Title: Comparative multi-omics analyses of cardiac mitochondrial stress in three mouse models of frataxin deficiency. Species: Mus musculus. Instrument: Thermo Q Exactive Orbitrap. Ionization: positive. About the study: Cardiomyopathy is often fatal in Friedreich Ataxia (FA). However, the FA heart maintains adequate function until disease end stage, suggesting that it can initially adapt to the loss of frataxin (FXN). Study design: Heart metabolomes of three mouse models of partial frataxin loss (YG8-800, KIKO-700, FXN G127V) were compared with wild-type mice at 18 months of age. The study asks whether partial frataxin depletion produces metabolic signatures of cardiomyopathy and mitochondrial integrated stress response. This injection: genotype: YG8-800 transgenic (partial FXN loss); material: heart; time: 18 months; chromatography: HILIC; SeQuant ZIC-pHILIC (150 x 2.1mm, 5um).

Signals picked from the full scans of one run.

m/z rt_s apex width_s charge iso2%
100.039 258 5.0e4 148 - -
82.052 259 3.4e5 267 - -
123.941 260 3.3e4 125 - -
281.970 262 3.9e4 86 - -
148.993 263 9.4e4 133 - -
174.149 263 8.2e4 23 1 -
208.118 265 1.6e5 16 - -
144.982 269 3.3e5 12 1 46
304.211 269 4.8e4 55 - -
190.107 269 4.6e4 22 - -
233.914 269 2.7e4 9 - -
150.055 270 3.1e4 23 - -
168.065 271 6.8e4 14 - -
238.115 273 4.9e4 18 - -
216.134 273 2.8e4 18 - -
252.195 274 6.9e4 35 1 -
130.154 274 2.5e4 12 - -
178.122 275 1.2e5 23 1 -
142.086 275 1.2e5 18 1 -
358.206 275 9.9e4 32 1 -
504.218 275 6.1e4 15 1 -
200.139 275 3.9e4 15 - -
203.150 275 2.6e4 13 - -
131.162 277 3.2e5 20 1 -
328.211 277 1.3e5 20 1 -
167.079 277 1.3e5 12 - -
128.070 277 9.8e4 41 - -
145.097 277 7.8e4 15 - -
152.037 281 9.1e4 13 - -
234.040 282 9.6e4 15 - -
256.022 282 7.2e4 13 - -
320.242 282 7.1e4 23 - -
199.144 282 3.2e4 19 - -
101.071 283 2.0e5 134 1 -
118.122 285 8.7e4 15 - -
194.154 285 6.9e4 27 - -
178.107 285 3.0e4 19 - -
199.080 286 7.6e4 13 - -
170.092 287 2.5e4 19 - -
150.127 289 3.7e4 22 - -
295.165 289 2.5e4 35 - -
266.138 293 1.6e5 22 1 -
111.091 293 5.8e4 24 - -
273.073 293 5.3e4 16 - -
158.190 293 4.1e4 94 - -
173.081 294 3.4e5 18 1 -
165.051 294 3.0e5 52 - -
238.180 294 2.5e5 43 1 -
155.070 294 6.8e4 19 - -
172.094 294 4.5e4 5 - -
293.170 294 3.5e4 16 - -
102.128 296 2.1e5 8 - -
240.101 296 1.7e5 15 1 -
279.081 296 6.3e4 18 - -
172.133 296 5.2e4 15 - -
284.164 296 3.4e4 35 - -
200.164 296 3.1e4 14 - -
144.138 297 1.7e5 8 1 -
142.122 297 1.1e5 23 - -
239.106 297 4.6e4 7 - -
252.064 297 4.0e4 11 - -
237.105 297 3.0e4 21 - -
140.143 297 2.8e4 13 - -
170.117 297 2.7e4 19 - -
314.180 298 1.9e5 18 1 -
218.110 298 8.6e4 16 1 -
203.139 298 5.1e4 17 - -
297.153 298 4.5e4 15 - -
319.136 301 7.5e4 19 1 -
145.133 301 5.3e4 15 - -
230.084 304 1.8e5 16 1 -
152.070 306 4.0e4 69 - -
254.159 308 6.0e4 20 - -
208.118 309 4.0e5 13 1 15
190.107 309 1.3e5 16 1 -
254.135 309 1.1e5 16 - -
233.151 309 6.6e4 17 - -
116.143 309 2.6e4 18 - -
182.190 309 2.5e4 69 - -
222.148 310 4.1e4 16 - -
85.028 310 3.8e4 16 - -
186.091 310 3.2e4 14 - -
105.042 312 3.2e5 108 - -
164.107 312 5.5e4 18 - -
147.959 312 2.5e4 43 - -
216.159 313 8.5e4 13 - -
144.102 313 6.5e4 17 - -
218.186 313 4.4e4 12 - -
232.138 313 3.5e4 17 - -
117.138 314 1.1e5 12 - -
229.154 314 7.6e4 40 - -
269.101 315 3.3e5 14 - -
316.175 315 1.4e5 14 1 -
460.217 315 1.0e5 17 1 -
112.062 315 4.0e4 10 - -
479.191 317 8.3e4 14 1 -
350.094 317 6.4e4 15 - -
312.110 317 4.1e4 14 - -
294.100 317 3.8e4 14 - -
176.139 318 1.6e5 42 - -
